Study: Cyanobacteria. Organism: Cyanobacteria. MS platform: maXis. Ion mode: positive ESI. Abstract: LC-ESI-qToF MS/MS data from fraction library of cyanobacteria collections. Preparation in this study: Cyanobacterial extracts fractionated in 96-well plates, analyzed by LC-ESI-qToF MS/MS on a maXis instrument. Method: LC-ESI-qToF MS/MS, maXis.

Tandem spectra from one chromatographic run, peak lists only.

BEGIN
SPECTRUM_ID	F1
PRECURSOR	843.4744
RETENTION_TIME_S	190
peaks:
433.219; 100
434.222; 28
373.196; 17
329.207; 13
330.214; 13
431.205; 13
419.244; 6
841.434; 6
435.225; 6
371.180; 6
415.203; 5
463.261; 5
429.181; 5
374.199; 4
507.261; 4
437.245; 4
432.207; 4
503.194; 4
END

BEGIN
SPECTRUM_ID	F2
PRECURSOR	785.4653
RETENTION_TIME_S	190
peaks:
433.219; 100
375.211; 54
373.196; 30
371.182; 28
434.220; 27
329.208; 24
391.235; 20
376.215; 19
343.189; 19
431.200; 18
419.238; 17
416.218; 17
449.213; 17
377.227; 16
435.227; 16
417.225; 14
333.198; 12
447.206; 12
END

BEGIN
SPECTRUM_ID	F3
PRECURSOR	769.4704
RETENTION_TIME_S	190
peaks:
433.219; 100
359.218; 44
434.223; 35
373.199; 29
375.214; 25
329.208; 22
419.235; 19
391.245; 19
357.202; 18
371.187; 17
417.222; 17
361.233; 16
431.206; 15
376.217; 13
767.449; 12
449.240; 12
405.252; 11
429.196; 11
END

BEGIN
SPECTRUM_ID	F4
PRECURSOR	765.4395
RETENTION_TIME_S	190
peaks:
433.221; 100
359.215; 39
373.198; 35
371.181; 32
419.232; 24
357.199; 24
431.205; 23
329.205; 22
765.430; 20
416.219; 18
417.214; 17
389.193; 16
434.226; 16
427.172; 15
721.393; 15
375.214; 15
435.237; 14
179.099; 14
END

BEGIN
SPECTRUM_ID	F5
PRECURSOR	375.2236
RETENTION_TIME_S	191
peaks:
373.199; 100
127.109; 23
315.196; 18
357.204; 18
345.201; 17
299.196; 14
355.195; 14
317.174; 14
123.114; 14
233.078; 13
288.169; 13
343.189; 13
109.098; 13
221.133; 13
155.093; 12
204.107; 12
316.197; 11
300.208; 11
END

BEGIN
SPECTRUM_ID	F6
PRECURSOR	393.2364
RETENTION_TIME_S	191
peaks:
391.209; 100
391.236; 39
334.210; 31
315.190; 26
333.206; 22
201.126; 21
157.098; 18
135.079; 18
133.060; 16
359.177; 16
249.109; 15
352.183; 15
305.207; 15
361.192; 14
303.129; 14
185.129; 14
318.174; 12
356.221; 12
END

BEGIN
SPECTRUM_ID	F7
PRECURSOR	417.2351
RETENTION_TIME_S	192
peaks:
359.220; 100
415.204; 84
357.199; 62
303.129; 41
377.200; 36
371.754; 35
148.040; 35
352.687; 35
198.070; 34
231.037; 33
374.700; 33
226.129; 32
387.232; 32
162.105; 32
311.682; 31
109.071; 30
119.081; 30
160.034; 30
END

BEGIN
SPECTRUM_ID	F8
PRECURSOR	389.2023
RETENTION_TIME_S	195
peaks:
387.176; 100
359.183; 45
313.183; 36
329.177; 36
109.100; 34
357.167; 33
345.203; 32
371.177; 32
211.107; 29
302.144; 28
326.676; 28
372.213; 27
368.198; 27
258.141; 24
369.150; 24
353.215; 24
151.076; 23
254.107; 23
END

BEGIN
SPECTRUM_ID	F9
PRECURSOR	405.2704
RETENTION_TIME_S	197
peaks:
403.246; 100
403.211; 30
203.139; 27
386.236; 27
303.118; 23
327.191; 23
371.185; 23
137.094; 23
363.190; 20
345.209; 18
149.097; 17
370.190; 17
235.136; 17
356.217; 17
257.153; 16
369.658; 16
225.023; 16
233.074; 16
END

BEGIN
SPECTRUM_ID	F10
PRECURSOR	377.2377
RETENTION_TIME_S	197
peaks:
375.213; 100
299.194; 10
173.093; 10
109.098; 9
315.196; 9
156.092; 9
359.210; 7
288.171; 7
217.101; 7
354.697; 7
133.103; 6
229.121; 6
265.193; 6
324.166; 6
287.203; 6
107.087; 6
123.118; 6
155.088; 6
END

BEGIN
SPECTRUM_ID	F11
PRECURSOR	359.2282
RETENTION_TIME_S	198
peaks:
357.201; 100
341.206; 29
318.927; 19
357.134; 18
197.124; 17
207.061; 15
271.162; 14
127.054; 13
327.154; 13
181.097; 13
167.051; 13
317.203; 12
199.077; 12
291.091; 12
329.210; 12
232.124; 12
277.146; 12
159.076; 12
END

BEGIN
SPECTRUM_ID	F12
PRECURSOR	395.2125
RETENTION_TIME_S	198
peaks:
299.191; 100
393.222; 95
393.301; 93
359.209; 88
317.221; 76
363.694; 65
323.235; 64
351.213; 63
179.038; 60
185.042; 59
197.978; 59
392.238; 59
393.125; 59
125.092; 57
201.164; 56
211.125; 56
230.160; 56
249.112; 55
END

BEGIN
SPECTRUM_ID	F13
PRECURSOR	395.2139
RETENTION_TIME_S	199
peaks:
393.224; 100
357.203; 67
315.195; 61
393.262; 53
392.209; 50
287.131; 47
285.182; 42
339.286; 40
344.183; 38
73.080; 37
299.193; 37
135.083; 36
194.088; 36
105.070; 35
266.137; 35
171.120; 35
289.162; 35
283.213; 34
END

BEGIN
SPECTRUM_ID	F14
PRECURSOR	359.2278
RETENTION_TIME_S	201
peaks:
357.203; 100
203.107; 23
341.205; 16
151.079; 15
143.084; 14
172.121; 12
217.158; 12
109.104; 12
357.164; 12
111.086; 12
175.081; 11
277.086; 11
156.073; 10
161.096; 10
357.680; 10
227.139; 10
246.155; 10
335.692; 10
END

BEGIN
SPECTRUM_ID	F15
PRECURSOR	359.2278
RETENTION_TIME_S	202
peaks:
357.202; 100
341.208; 66
203.098; 36
283.200; 32
318.921; 23
133.101; 21
249.191; 21
148.062; 20
191.033; 20
244.089; 20
109.107; 19
290.904; 19
181.097; 18
240.138; 18
343.161; 18
334.140; 18
356.240; 18
311.208; 18
END

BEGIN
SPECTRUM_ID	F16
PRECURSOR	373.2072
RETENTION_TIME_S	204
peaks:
341.170; 100
371.183; 68
173.093; 29
355.182; 26
303.155; 24
343.186; 22
342.171; 20
333.159; 19
188.112; 19
315.157; 17
190.107; 17
296.046; 16
353.697; 16
275.171; 16
329.163; 15
121.099; 14
149.134; 14
329.665; 14
END

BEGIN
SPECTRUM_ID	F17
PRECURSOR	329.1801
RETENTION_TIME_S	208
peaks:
327.154; 100
299.156; 63
127.110; 53
227.147; 43
203.136; 40
294.025; 40
279.100; 39
109.061; 39
313.230; 37
327.194; 37
277.075; 36
187.144; 35
265.196; 33
269.041; 33
254.099; 33
184.117; 32
119.081; 32
301.180; 32
END

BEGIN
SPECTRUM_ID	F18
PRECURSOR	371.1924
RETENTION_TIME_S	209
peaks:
286.149; 100
341.176; 95
369.295; 72
369.157; 56
339.153; 54
269.103; 52
362.207; 51
291.121; 48
151.078; 47
261.083; 47
368.184; 46
289.148; 46
340.210; 46
287.124; 45
333.230; 45
131.083; 44
171.106; 44
273.055; 44
END

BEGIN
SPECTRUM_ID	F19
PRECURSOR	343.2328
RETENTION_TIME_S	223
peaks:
341.208; 100
207.099; 58
304.944; 56
293.125; 51
263.118; 49
314.065; 49
258.920; 48
181.100; 47
144.055; 46
303.778; 46
341.160; 46
229.156; 45
152.945; 44
278.144; 44
303.035; 44
137.094; 44
148.113; 44
193.988; 44
END

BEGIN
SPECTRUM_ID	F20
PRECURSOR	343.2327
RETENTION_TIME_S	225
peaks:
341.206; 100
341.161; 50
263.136; 50
290.914; 39
271.134; 38
295.125; 37
125.096; 35
301.101; 35
313.173; 35
245.051; 34
322.091; 34
325.174; 34
158.995; 33
243.175; 33
305.295; 33
151.009; 32
251.915; 32
282.158; 32
END

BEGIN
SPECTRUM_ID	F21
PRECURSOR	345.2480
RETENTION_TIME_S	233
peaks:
343.223; 100
343.184; 28
223.934; 15
235.125; 14
287.219; 14
251.136; 14
316.950; 14
153.123; 14
286.144; 14
288.134; 14
255.142; 13
305.142; 13
135.050; 13
254.119; 13
269.198; 13
307.235; 13
55.903; 13
266.069; 13
END

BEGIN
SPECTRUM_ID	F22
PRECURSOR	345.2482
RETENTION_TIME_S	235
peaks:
343.220; 100
343.158; 33
215.097; 25
343.190; 25
305.177; 24
235.136; 23
307.165; 23
209.131; 23
331.667; 23
97.099; 22
182.106; 22
265.169; 22
321.077; 22
95.085; 21
221.049; 21
303.125; 21
264.157; 21
281.213; 20
END

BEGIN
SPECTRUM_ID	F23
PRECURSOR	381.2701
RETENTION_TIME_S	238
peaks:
366.267; 100
327.234; 97
317.209; 88
346.143; 86
237.158; 85
214.945; 84
272.106; 82
104.070; 81
281.146; 78
362.177; 78
341.203; 77
344.409; 77
299.092; 76
133.101; 74
185.113; 74
283.233; 73
203.105; 72
171.059; 70
END

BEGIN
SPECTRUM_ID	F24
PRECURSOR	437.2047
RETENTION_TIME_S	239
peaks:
435.330; 100
372.211; 76
248.126; 74
375.872; 71
329.239; 68
404.177; 64
357.149; 62
229.144; 61
340.680; 61
402.298; 61
129.076; 59
337.166; 59
403.197; 58
181.950; 56
265.113; 56
105.064; 55
188.044; 55
289.074; 55
END

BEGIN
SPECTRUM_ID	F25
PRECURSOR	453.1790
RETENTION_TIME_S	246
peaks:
381.112; 100
317.947; 94
363.190; 94
416.304; 90
235.210; 89
360.154; 89
295.194; 84
431.161; 83
157.097; 81
274.891; 80
373.194; 80
423.236; 80
200.950; 79
329.106; 79
343.228; 74
329.207; 73
390.156; 73
152.933; 70
END

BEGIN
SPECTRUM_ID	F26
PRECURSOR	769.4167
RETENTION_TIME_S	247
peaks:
437.194; 100
438.198; 48
355.182; 21
439.204; 13
601.859; 11
419.115; 9
362.943; 9
191.102; 8
414.211; 8
312.087; 8
91.055; 8
303.112; 8
587.777; 8
743.624; 7
332.937; 7
377.213; 7
563.676; 7
628.287; 7
END

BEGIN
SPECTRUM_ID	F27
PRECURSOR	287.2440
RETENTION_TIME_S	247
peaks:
269.226; 100
285.276; 21
145.102; 17
229.192; 16
187.146; 14
259.245; 14
205.155; 13
125.096; 13
135.114; 13
215.177; 12
119.097; 11
199.149; 10
147.114; 10
165.122; 10
159.119; 10
133.101; 10
145.120; 9
161.139; 9
END

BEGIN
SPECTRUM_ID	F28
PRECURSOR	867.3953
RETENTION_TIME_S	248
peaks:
453.167; 100
454.167; 30
455.167; 21
437.196; 11
438.193; 10
230.131; 9
842.952; 8
528.975; 8
107.962; 8
808.721; 8
354.117; 7
630.374; 7
660.381; 7
233.075; 7
776.109; 7
325.167; 7
720.747; 7
456.172; 7
END

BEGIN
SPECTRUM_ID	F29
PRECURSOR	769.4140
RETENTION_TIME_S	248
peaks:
437.192; 100
438.192; 30
439.195; 14
355.186; 12
376.216; 8
769.415; 7
453.169; 7
638.742; 7
345.233; 6
155.092; 6
324.178; 6
436.245; 6
545.281; 6
357.195; 6
300.229; 5
405.227; 5
203.145; 5
393.249; 5
END

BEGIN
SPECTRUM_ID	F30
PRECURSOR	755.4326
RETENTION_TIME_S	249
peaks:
437.193; 100
438.195; 30
439.198; 12
701.864; 10
412.179; 9
159.118; 8
315.195; 8
462.990; 8
171.114; 8
232.956; 8
359.179; 8
411.210; 8
613.299; 8
293.084; 8
139.114; 8
417.042; 8
600.765; 8
311.190; 8
END

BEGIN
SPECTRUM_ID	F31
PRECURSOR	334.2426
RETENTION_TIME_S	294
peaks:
246.145; 100
247.146; 33
206.116; 32
332.226; 23
205.140; 19
316.224; 19
218.155; 18
216.136; 18
165.111; 17
256.165; 16
317.236; 15
194.112; 14
222.148; 13
255.982; 13
151.098; 12
232.125; 12
315.167; 12
258.894; 11
END

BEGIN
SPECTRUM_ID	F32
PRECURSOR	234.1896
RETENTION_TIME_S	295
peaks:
105.031; 100
214.094; 70
217.204; 67
153.949; 65
106.041; 55
228.964; 53
122.054; 51
213.916; 49
141.113; 48
155.919; 45
194.102; 45
214.919; 45
216.158; 45
215.033; 44
155.082; 42
158.920; 42
222.882; 42
END

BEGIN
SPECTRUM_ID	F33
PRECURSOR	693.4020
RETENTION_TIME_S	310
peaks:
633.362; 100
373.211; 38
433.234; 34
634.362; 33
534.290; 32
635.369; 27
516.276; 24
690.384; 21
594.314; 21
381.209; 20
576.303; 20
375.190; 19
130.153; 18
374.221; 18
337.160; 18
277.219; 18
517.284; 18
231.167; 17
END

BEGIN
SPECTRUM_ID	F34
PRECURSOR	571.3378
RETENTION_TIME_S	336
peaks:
434.040; 100
434.202; 76
319.211; 75
378.172; 75
380.223; 74
318.224; 70
203.032; 68
558.936; 68
336.980; 67
158.958; 66
121.064; 63
261.099; 63
569.156; 63
149.093; 62
153.059; 60
329.210; 60
173.081; 59
357.191; 59
END

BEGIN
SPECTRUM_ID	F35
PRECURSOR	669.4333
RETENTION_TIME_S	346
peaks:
318.249; 100
336.244; 80
188.131; 67
568.723; 65
180.054; 63
392.246; 63
416.701; 61
527.739; 60
406.188; 56
410.214; 56
623.644; 56
481.711; 55
513.163; 55
611.192; 55
283.209; 54
667.298; 53
565.372; 52
567.206; 52
END

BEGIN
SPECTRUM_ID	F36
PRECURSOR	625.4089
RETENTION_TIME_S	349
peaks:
506.808; 100
441.034; 97
255.069; 93
242.283; 88
323.117; 88
288.902; 85
312.195; 85
295.954; 84
504.767; 82
322.234; 81
525.300; 81
271.223; 79
203.065; 75
295.091; 75
420.158; 75
503.699; 75
577.381; 75
131.081; 74
END

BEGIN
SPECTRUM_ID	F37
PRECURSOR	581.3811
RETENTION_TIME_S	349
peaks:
451.284; 100
181.084; 29
331.178; 27
154.060; 27
579.281; 27
409.219; 26
401.221; 25
434.222; 23
142.060; 22
421.211; 22
157.094; 22
231.085; 22
413.097; 22
206.112; 21
207.061; 21
210.131; 21
171.075; 20
344.172; 20
END

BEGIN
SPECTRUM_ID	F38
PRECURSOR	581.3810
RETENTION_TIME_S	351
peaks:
451.285; 100
452.283; 58
315.164; 24
331.171; 21
194.143; 19
405.892; 18
460.860; 17
155.070; 17
451.352; 17
217.118; 16
332.178; 16
165.127; 15
189.134; 15
189.154; 15
311.261; 15
160.036; 15
556.084; 15
117.064; 15
END

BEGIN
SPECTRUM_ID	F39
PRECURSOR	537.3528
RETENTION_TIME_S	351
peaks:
350.978; 100
532.794; 97
504.029; 94
371.224; 91
312.111; 86
225.140; 82
365.172; 80
129.074; 79
309.252; 79
215.100; 77
298.122; 76
313.146; 76
173.099; 75
243.114; 75
341.236; 72
441.294; 69
171.125; 68
390.227; 68
END

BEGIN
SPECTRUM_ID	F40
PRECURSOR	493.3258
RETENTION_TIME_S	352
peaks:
303.139; 100
366.790; 96
387.997; 94
445.518; 94
440.349; 91
483.303; 90
452.286; 88
156.070; 87
176.020; 82
319.194; 81
379.125; 79
479.277; 75
215.091; 74
149.023; 71
257.088; 71
258.888; 71
233.129; 68
404.117; 68
END

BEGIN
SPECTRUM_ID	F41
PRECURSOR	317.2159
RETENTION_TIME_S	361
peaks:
315.156; 100
149.142; 91
284.134; 87
200.952; 66
163.151; 65
245.185; 63
211.895; 58
217.119; 58
312.977; 58
203.971; 57
190.135; 56
263.139; 53
207.136; 52
242.937; 52
296.910; 52
315.224; 52
215.141; 51
257.155; 51
END

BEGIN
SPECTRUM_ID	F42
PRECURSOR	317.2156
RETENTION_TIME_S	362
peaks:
315.229; 100
295.167; 60
299.205; 59
181.121; 57
264.889; 57
275.211; 56
276.957; 56
237.149; 55
266.144; 55
298.156; 52
239.891; 50
139.112; 49
178.166; 49
281.196; 49
271.014; 48
207.024; 45
272.214; 44
135.057; 43
END

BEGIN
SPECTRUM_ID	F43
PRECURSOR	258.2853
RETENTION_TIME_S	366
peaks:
256.175; 100
213.117; 97
214.179; 92
234.947; 89
219.106; 88
253.958; 86
256.266; 86
216.943; 83
233.056; 81
236.959; 81
223.093; 80
181.087; 78
197.972; 77
200.961; 72
216.047; 72
243.170; 70
113.054; 67
252.947; 64
END

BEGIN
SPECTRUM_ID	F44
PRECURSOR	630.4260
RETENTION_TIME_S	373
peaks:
419.282; 100
431.322; 75
420.286; 59
424.887; 43
475.305; 28
211.128; 27
180.102; 26
556.379; 26
612.386; 26
627.384; 26
331.192; 25
531.830; 25
477.749; 24
597.360; 24
425.170; 24
601.810; 24
245.116; 24
304.166; 24
END

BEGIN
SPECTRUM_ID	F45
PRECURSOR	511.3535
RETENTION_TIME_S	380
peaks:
229.024; 100
289.691; 99
318.878; 87
448.485; 83
316.136; 78
208.761; 76
360.864; 75
303.091; 74
400.238; 71
437.156; 71
462.289; 70
372.158; 68
374.308; 68
493.376; 66
229.141; 65
54.945; 63
397.233; 61
362.159; 59
END

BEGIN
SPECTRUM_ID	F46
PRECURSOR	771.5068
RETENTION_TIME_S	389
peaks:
226.946; 100
248.089; 86
239.133; 82
459.183; 82
636.867; 80
337.147; 75
574.749; 73
595.179; 72
653.403; 72
301.171; 67
325.207; 67
709.845; 67
492.342; 66
601.308; 66
708.631; 65
283.193; 63
501.958; 63
537.168; 63
END

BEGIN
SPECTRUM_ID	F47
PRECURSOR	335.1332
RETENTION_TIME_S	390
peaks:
291.003; 100
333.231; 89
156.093; 79
214.915; 75
199.086; 73
207.102; 72
190.088; 66
149.132; 62
205.080; 62
232.926; 62
329.127; 61
213.067; 60
301.167; 60
332.011; 58
333.192; 56
205.110; 54
133.105; 53
207.053; 53
END

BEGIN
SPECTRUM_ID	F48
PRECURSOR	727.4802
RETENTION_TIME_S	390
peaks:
701.385; 100
351.186; 93
108.996; 89
172.936; 89
401.042; 84
672.409; 84
491.167; 79
583.543; 79
142.074; 76
167.066; 76
302.890; 76
641.358; 73
437.247; 72
452.215; 72
668.271; 72
693.374; 72
709.404; 70
298.228; 69
END

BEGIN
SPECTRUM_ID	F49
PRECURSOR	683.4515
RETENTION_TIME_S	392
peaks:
177.075; 100
407.264; 94
510.871; 91
213.125; 87
301.216; 87
199.142; 84
240.134; 84
569.602; 84
131.085; 83
448.708; 83
223.066; 81
361.136; 81
481.751; 76
627.797; 76
445.829; 75
253.149; 73
283.206; 73
375.217; 73
END

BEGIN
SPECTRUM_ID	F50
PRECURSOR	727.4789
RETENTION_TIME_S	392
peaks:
202.080; 100
226.947; 98
725.382; 88
354.218; 85
267.093; 83
385.237; 83
398.865; 83
359.183; 82
491.383; 82
723.811; 82
713.460; 78
521.339; 77
477.223; 75
509.181; 75
634.748; 75
400.158; 72
191.066; 71
507.839; 71
END

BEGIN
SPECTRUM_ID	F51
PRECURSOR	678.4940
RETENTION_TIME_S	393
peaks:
654.766; 100
675.380; 92
414.709; 88
288.168; 74
367.213; 71
328.185; 67
187.122; 65
642.383; 65
351.197; 64
353.222; 61
361.201; 60
332.171; 59
582.202; 59
240.107; 58
588.366; 56
280.066; 55
378.176; 55
485.370; 55
END

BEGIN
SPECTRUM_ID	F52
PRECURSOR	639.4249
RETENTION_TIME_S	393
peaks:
553.293; 100
274.093; 68
467.215; 65
175.076; 64
353.207; 63
200.095; 62
380.176; 62
301.123; 57
159.076; 56
636.434; 56
301.149; 55
244.124; 54
636.224; 54
228.112; 53
311.110; 52
569.090; 52
201.071; 51
278.177; 51
END

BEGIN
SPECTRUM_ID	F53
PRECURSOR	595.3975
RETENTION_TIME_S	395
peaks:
301.140; 100
398.881; 95
226.956; 85
408.197; 83
419.759; 80
136.124; 79
359.157; 79
420.228; 79
343.184; 72
509.271; 72
485.726; 69
173.091; 67
283.199; 65
463.231; 64
593.351; 64
158.961; 63
299.350; 63
301.188; 63
END

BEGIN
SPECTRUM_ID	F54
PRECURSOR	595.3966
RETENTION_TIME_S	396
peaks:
301.147; 100
317.118; 72
438.184; 50
111.040; 48
175.145; 48
581.689; 47
264.151; 45
570.339; 45
208.146; 45
451.233; 45
301.216; 44
510.264; 43
149.093; 42
119.082; 41
312.846; 40
331.174; 40
494.813; 40
523.300; 40
END

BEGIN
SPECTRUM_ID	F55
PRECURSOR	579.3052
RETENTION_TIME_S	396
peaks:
301.140; 100
302.141; 25
303.148; 17
257.117; 12
266.150; 12
256.135; 11
343.685; 10
170.051; 9
275.122; 9
577.391; 9
565.293; 9
576.033; 9
157.099; 9
195.140; 9
208.108; 9
289.125; 9
430.172; 9
271.066; 8
END

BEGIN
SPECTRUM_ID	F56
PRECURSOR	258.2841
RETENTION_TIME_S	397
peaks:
256.299; 100
237.167; 33
158.963; 28
256.264; 25
214.913; 24
117.070; 23
171.119; 23
254.967; 23
194.027; 23
212.144; 21
236.947; 21
242.162; 21
179.950; 21
217.922; 20
219.103; 19
234.938; 19
240.131; 19
178.988; 18
END

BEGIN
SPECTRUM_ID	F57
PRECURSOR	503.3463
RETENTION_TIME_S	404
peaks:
360.212; 100
291.193; 76
177.094; 67
459.200; 66
173.075; 62
407.208; 60
501.320; 59
208.137; 54
439.435; 54
410.258; 53
259.119; 52
320.080; 52
420.231; 52
359.204; 51
464.800; 51
209.120; 50
157.059; 49
308.909; 49
END

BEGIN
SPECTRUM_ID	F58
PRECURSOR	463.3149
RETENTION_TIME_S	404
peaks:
337.158; 100
404.838; 92
202.080; 88
408.274; 82
438.764; 78
140.072; 76
338.151; 76
199.095; 73
381.353; 73
453.003; 72
236.102; 70
383.089; 70
313.076; 66
443.035; 66
171.055; 65
200.090; 64
227.121; 64
264.931; 64
END

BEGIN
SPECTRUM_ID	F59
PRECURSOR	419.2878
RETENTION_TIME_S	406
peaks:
350.885; 100
397.186; 97
225.161; 88
297.271; 86
334.159; 85
200.099; 82
293.150; 77
310.121; 74
155.068; 72
323.200; 69
379.021; 69
297.212; 63
317.171; 63
250.131; 62
405.263; 62
170.054; 60
211.100; 60
304.115; 60
END

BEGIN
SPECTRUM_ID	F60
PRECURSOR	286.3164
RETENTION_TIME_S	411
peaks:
284.329; 100
284.293; 50
226.908; 42
241.144; 34
258.107; 34
149.132; 33
249.945; 33
211.070; 30
213.152; 29
203.136; 29
216.202; 28
197.016; 27
269.097; 27
123.114; 26
284.208; 25
122.065; 25
240.230; 24
284.114; 23
END

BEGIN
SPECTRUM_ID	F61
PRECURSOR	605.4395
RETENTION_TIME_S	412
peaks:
346.154; 100
419.253; 90
442.126; 82
417.738; 79
196.120; 76
163.110; 75
603.789; 75
259.119; 72
603.372; 72
279.141; 71
339.073; 69
151.005; 67
378.683; 65
319.237; 63
516.266; 63
331.218; 61
530.837; 60
585.294; 58
END

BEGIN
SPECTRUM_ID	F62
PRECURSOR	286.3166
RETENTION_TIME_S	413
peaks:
170.012; 100
222.896; 100
243.940; 97
173.133; 95
136.059; 90
268.099; 86
284.328; 84
268.297; 83
266.287; 81
249.156; 79
229.195; 78
249.250; 74
265.252; 74
269.293; 72
149.059; 65
241.156; 65
259.061; 65
270.146; 60
END

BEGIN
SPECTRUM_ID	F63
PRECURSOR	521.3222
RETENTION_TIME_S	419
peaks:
519.328; 100
375.208; 32
325.171; 18
518.408; 18
518.366; 18
299.071; 14
175.108; 14
244.033; 14
155.035; 13
249.115; 13
498.500; 13
355.151; 12
325.210; 12
372.220; 12
455.707; 12
508.261; 12
335.309; 12
271.109; 11
END

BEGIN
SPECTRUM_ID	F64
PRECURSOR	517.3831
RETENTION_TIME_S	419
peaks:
185.111; 100
375.207; 54
262.111; 50
184.075; 45
196.093; 43
177.097; 41
148.040; 40
424.031; 40
431.052; 39
453.155; 37
219.183; 35
183.063; 35
403.239; 34
488.767; 33
173.094; 32
228.148; 32
416.824; 32
481.332; 32
END

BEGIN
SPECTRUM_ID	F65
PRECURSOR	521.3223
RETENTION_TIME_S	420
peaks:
519.328; 100
375.209; 48
519.382; 26
449.213; 24
185.112; 20
519.265; 19
518.943; 17
183.101; 15
270.317; 15
313.262; 15
182.133; 15
156.028; 15
287.105; 15
479.077; 15
141.046; 14
200.099; 14
213.109; 14
327.209; 14
END

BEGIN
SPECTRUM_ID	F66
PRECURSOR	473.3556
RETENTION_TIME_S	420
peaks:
213.108; 100
253.232; 100
328.143; 98
191.064; 97
223.057; 93
311.196; 88
428.844; 88
100.049; 86
207.073; 85
406.867; 81
93.066; 80
311.254; 78
394.869; 78
314.278; 73
442.863; 73
187.114; 69
330.841; 66
405.175; 66
END

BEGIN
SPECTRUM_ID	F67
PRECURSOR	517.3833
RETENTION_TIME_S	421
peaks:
185.109; 100
403.239; 87
271.152; 85
183.058; 73
271.122; 70
164.108; 68
223.102; 68
360.217; 66
487.305; 66
494.747; 66
176.086; 63
315.138; 62
477.145; 62
418.263; 61
170.054; 60
515.295; 59
299.161; 56
314.853; 56
END

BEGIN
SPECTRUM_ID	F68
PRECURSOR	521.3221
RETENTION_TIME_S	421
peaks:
519.325; 100
185.116; 29
180.083; 20
518.373; 19
227.091; 18
155.027; 17
209.154; 16
229.108; 16
143.105; 16
158.965; 16
197.139; 15
485.315; 15
214.916; 14
294.063; 14
271.156; 14
313.730; 14
339.205; 14
141.051; 14
END

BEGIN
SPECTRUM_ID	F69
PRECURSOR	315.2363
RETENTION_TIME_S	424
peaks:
313.216; 100
229.165; 31
180.105; 30
253.162; 28
301.209; 28
181.092; 27
107.048; 26
254.900; 26
221.043; 25
245.110; 25
237.109; 24
313.142; 24
135.055; 23
211.111; 23
294.053; 22
230.895; 21
123.081; 20
273.204; 20
END

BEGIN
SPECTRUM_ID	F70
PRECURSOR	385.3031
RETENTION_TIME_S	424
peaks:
286.309; 100
347.815; 97
93.068; 90
311.082; 85
345.188; 83
239.225; 80
303.195; 76
381.671; 76
383.100; 75
296.197; 71
121.101; 66
224.093; 66
368.890; 61
383.198; 59
365.279; 41
END

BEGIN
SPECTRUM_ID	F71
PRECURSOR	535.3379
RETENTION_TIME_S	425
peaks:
533.393; 100
257.101; 67
497.225; 65
249.156; 62
139.072; 61
151.095; 61
228.097; 61
494.716; 60
133.048; 59
384.168; 59
416.324; 59
447.272; 59
233.187; 57
135.039; 56
235.133; 56
409.191; 56
452.917; 56
494.238; 55
END

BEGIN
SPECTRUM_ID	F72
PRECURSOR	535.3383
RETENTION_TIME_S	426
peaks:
532.389; 100
423.202; 74
227.122; 71
529.804; 51
161.063; 42
161.096; 41
169.044; 40
198.082; 37
339.191; 37
490.246; 37
312.157; 36
228.124; 35
263.126; 35
276.216; 35
338.151; 35
422.863; 35
136.919; 34
213.070; 34
END

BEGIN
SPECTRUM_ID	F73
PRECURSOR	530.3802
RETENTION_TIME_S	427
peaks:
530.377; 100
423.189; 33
514.775; 31
416.754; 30
391.273; 27
503.288; 27
395.157; 26
186.048; 25
307.162; 25
441.223; 25
513.323; 24
401.258; 23
163.105; 23
475.307; 23
169.044; 22
173.044; 22
257.066; 22
147.078; 22
END

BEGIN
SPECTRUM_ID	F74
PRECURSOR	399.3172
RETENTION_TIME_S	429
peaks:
299.167; 100
262.916; 96
378.172; 96
181.103; 91
137.061; 89
357.217; 81
372.680; 80
235.200; 78
331.203; 74
214.913; 70
161.030; 67
288.212; 65
397.150; 65
END
